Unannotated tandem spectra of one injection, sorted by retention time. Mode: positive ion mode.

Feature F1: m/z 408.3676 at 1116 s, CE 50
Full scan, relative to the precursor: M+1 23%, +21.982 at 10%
70.1500|0.77
79.8591|0.82
81.0557|0.93
225.5153|0.99
304.3989|1.00
336.9401|0.85
391.6075|0.84

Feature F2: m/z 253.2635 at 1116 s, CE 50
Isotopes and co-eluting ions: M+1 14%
71.5322|0.20
71.7468|0.20
85.0760|0.21
88.7939|0.18
112.1567|0.18
131.9267|0.19
182.6504|0.19
253.2640|1.00

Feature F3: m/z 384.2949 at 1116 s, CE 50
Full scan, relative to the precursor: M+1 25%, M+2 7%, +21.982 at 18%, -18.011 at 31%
52.3269|0.59
59.0493|1.00
65.4743|0.66
73.5170|0.61

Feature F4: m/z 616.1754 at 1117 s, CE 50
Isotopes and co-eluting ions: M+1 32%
109.8687|0.07
344.9863|0.07
483.1267|0.13
497.1420|0.51
498.1492|0.78
498.2289|0.09
557.1613|0.81
616.1748|1.00

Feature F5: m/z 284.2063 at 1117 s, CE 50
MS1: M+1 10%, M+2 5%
61.9731|0.93
79.9644|0.97
86.6191|1.00

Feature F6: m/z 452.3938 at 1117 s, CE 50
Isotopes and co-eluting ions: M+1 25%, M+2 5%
55.7229|0.84
69.0324|0.88
79.5301|0.90
94.9966|0.99
186.0410|1.00

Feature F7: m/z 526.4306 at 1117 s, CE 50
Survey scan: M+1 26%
89.0599|1.00
418.4265|0.50
510.1172|0.45

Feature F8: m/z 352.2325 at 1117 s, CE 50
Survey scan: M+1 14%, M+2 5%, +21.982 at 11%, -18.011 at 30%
59.7980|0.87
67.2908|1.00
95.0696|0.85
106.1925|0.77
182.9652|0.99
307.0026|0.83

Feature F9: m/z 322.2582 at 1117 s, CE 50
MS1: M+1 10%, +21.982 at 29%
56.7724|0.92
63.1290|0.93
74.4389|0.96
97.7371|0.88
143.7791|1.00
145.7719|0.91

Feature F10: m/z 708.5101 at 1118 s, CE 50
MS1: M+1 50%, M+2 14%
233.9849|0.08
251.0475|0.19
283.7084|0.07
327.0775|1.00
383.1400|0.69
435.6987|0.08
439.2025|0.58
495.2658|0.98
551.3271|0.85
607.3904|0.42

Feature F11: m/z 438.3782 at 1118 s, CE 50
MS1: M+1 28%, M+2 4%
88.5426|0.40
89.0598|1.00
92.7842|0.47
95.1340|0.47
119.2391|0.43
132.5601|0.45
292.0839|0.47

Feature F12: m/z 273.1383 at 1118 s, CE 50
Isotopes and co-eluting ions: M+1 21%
51.6884|0.36
61.6074|0.35
65.8680|0.41
79.5838|0.38
158.4948|0.35
180.0809|1.00
231.7693|0.39
273.1404|0.56

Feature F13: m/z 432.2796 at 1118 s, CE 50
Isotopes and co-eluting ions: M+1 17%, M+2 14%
60.6608|0.95
104.1508|1.00
222.5037|0.97
236.4578|0.95

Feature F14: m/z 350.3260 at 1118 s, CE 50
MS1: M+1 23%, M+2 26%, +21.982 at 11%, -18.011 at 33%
50.4379|0.92
74.7480|0.96
107.9209|0.91
199.6166|1.00
303.9259|0.95

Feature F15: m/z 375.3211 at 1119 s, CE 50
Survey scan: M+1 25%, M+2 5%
76.4520|1.00
85.7054|0.91
163.5313|0.73
250.7011|0.80

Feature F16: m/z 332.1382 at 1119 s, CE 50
58.0651|0.41
91.0541|1.00
240.2683|0.23

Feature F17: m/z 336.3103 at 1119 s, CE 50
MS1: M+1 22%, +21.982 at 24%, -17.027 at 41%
53.4457|1.00
94.5026|0.85
108.5725|0.92

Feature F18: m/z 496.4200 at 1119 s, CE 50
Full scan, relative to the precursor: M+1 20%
79.0559|1.00
148.8779|0.91
154.0240|0.81
284.0007|0.98
347.7890|0.87
363.8895|0.86

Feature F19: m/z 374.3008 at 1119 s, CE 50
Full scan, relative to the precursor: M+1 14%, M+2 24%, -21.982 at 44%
51.7378|0.80
70.2038|0.91
148.5164|1.00
149.0913|0.77
157.1430|0.77
166.6755|0.80
183.3959|0.78
218.7124|0.80
327.6562|0.79

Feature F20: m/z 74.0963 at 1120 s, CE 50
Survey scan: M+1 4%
46.0651|0.10
74.0964|1.00

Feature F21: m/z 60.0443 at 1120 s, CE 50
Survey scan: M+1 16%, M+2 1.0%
42.0338|0.01
43.0178|0.35
60.0443|1.00

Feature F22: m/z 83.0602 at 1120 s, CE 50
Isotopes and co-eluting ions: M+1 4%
42.0338|1.00
83.0603|0.15

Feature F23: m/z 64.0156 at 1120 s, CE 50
42.3511|1.00
45.8100|0.83

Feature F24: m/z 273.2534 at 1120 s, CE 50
66.0618|0.48
167.0733|0.75
180.0803|1.00

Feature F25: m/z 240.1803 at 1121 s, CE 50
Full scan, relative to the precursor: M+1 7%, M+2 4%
55.0075|0.81
68.8748|0.81
114.6822|0.86
158.3199|0.81
190.8036|0.89
191.4431|1.00
219.2747|0.94
222.5595|0.88

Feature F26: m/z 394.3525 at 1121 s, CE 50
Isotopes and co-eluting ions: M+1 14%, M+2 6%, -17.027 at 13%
77.7697|0.99
114.8168|1.00
137.7881|0.83

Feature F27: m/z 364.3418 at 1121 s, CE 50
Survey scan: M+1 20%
71.9544|0.94
82.2091|1.00
111.3094|0.95
161.7042|0.89

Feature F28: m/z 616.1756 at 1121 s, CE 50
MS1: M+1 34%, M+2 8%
112.9889|0.06
306.8095|0.06
482.1183|0.10
483.1291|0.13
496.1368|0.06
497.1404|0.44
498.1497|0.76
557.1613|0.83
616.1757|1.00

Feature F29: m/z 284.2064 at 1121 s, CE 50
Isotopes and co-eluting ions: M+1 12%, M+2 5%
59.3465|1.00
226.5413|0.89

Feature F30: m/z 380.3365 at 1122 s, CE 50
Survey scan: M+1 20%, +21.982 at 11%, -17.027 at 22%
58.6590|0.75
95.1716|0.87
133.6257|0.80
143.3292|0.75
154.8111|1.00
361.4997|0.89

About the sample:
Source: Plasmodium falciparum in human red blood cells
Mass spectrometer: Thermo Orbitrap Exploris 240
Sample: treatment: vehicle (DMSO); time: 12 h; material: red blood cells; health: infected; strain: PfD7-GFP; chromatography: HILIC; Atlantis Premier BEH Z-HILIC (100 x 2.1mm, 1.7um)
Dataset: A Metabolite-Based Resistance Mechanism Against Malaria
